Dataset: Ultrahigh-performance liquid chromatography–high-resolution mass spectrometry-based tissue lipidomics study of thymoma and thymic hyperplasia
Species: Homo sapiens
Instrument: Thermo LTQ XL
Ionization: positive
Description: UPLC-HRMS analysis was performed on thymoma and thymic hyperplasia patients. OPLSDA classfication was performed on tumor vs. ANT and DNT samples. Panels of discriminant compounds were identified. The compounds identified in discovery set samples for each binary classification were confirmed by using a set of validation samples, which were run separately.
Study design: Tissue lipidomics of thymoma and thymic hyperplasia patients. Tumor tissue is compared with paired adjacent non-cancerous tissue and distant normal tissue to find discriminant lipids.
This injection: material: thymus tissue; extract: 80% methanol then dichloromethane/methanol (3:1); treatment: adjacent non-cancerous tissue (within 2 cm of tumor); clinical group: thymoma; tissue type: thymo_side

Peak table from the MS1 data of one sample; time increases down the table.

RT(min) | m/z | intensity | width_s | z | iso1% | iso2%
0.10 | 196.763 | 4.2e3 | 17 | - | - | -
0.36 | 121.122 | 4.9e4 | 19 | - | - | -
0.40 | 132.101 | 7.1e4 | 16 | - | - | -
0.42 | 111.091 | 6.1e4 | 12 | - | - | -
0.42 | 516.423 | 1.1e4 | 19 | - | - | -
0.42 | 388.392 | 4.7e3 | 12 | - | - | -
0.44 | 430.407 | 1.8e4 | 13 | - | - | -
0.46 | 360.361 | 2.9e3 | 12 | - | - | -
0.46 | 488.392 | 2.8e3 | 11 | - | - | -
0.48 | 725.398 | 8.1e3 | 7 | 2 | 110 | -
0.50 | 103.130 | 5.6e4 | 5 | - | - | -
0.50 | 506.178 | 8.0e3 | 4 | 2 | 45 | -
0.50 | 511.826 | 4.7e3 | 6 | - | - | -
0.50 | 549.700 | 3.7e3 | 4 | - | - | -
0.51 | 204.123 | 4.6e4 | 5 | - | - | -
0.51 | 520.330 | 3.7e4 | 6 | 1 | 18 | -
0.51 | 120.101 | 3.1e4 | 5 | - | - | -
0.51 | 194.138 | 2.2e4 | 5 | - | - | -
0.51 | 564.355 | 1.7e4 | 5 | - | - | -
0.51 | 358.200 | 1.6e4 | 6 | - | - | -
0.51 | 391.289 | 8.5e3 | 7 | - | - | -
0.51 | 467.299 | 6.4e3 | 4 | - | - | -
0.51 | 429.410 | 4.7e3 | 6 | - | - | -
0.51 | 555.350 | 4.1e3 | 6 | - | - | -
0.53 | 136.061 | 7.1e4 | 5 | - | - | -
0.53 | 195.122 | 6.7e4 | 6 | - | - | -
0.53 | 139.050 | 4.6e4 | 5 | - | - | -
0.53 | 114.065 | 3.8e4 | 6 | - | - | -
0.53 | 345.271 | 3.7e4 | 4 | - | - | -
0.53 | 389.255 | 2.7e4 | 7 | - | - | -
0.53 | 122.081 | 2.3e4 | 4 | - | - | -
0.53 | 162.112 | 2.3e4 | 8 | - | - | -
0.53 | 137.045 | 2.1e4 | 6 | - | - | -
0.53 | 192.123 | 2.0e4 | 4 | - | - | -
0.53 | 481.259 | 1.8e4 | 5 | - | - | -
0.53 | 127.072 | 1.8e4 | 4 | - | - | -
0.53 | 202.180 | 1.7e4 | 6 | - | - | -
0.53 | 439.152 | 1.5e4 | 5 | - | - | -
0.53 | 373.301 | 1.4e4 | 5 | - | - | -
0.53 | 283.174 | 1.3e4 | 5 | - | - | -
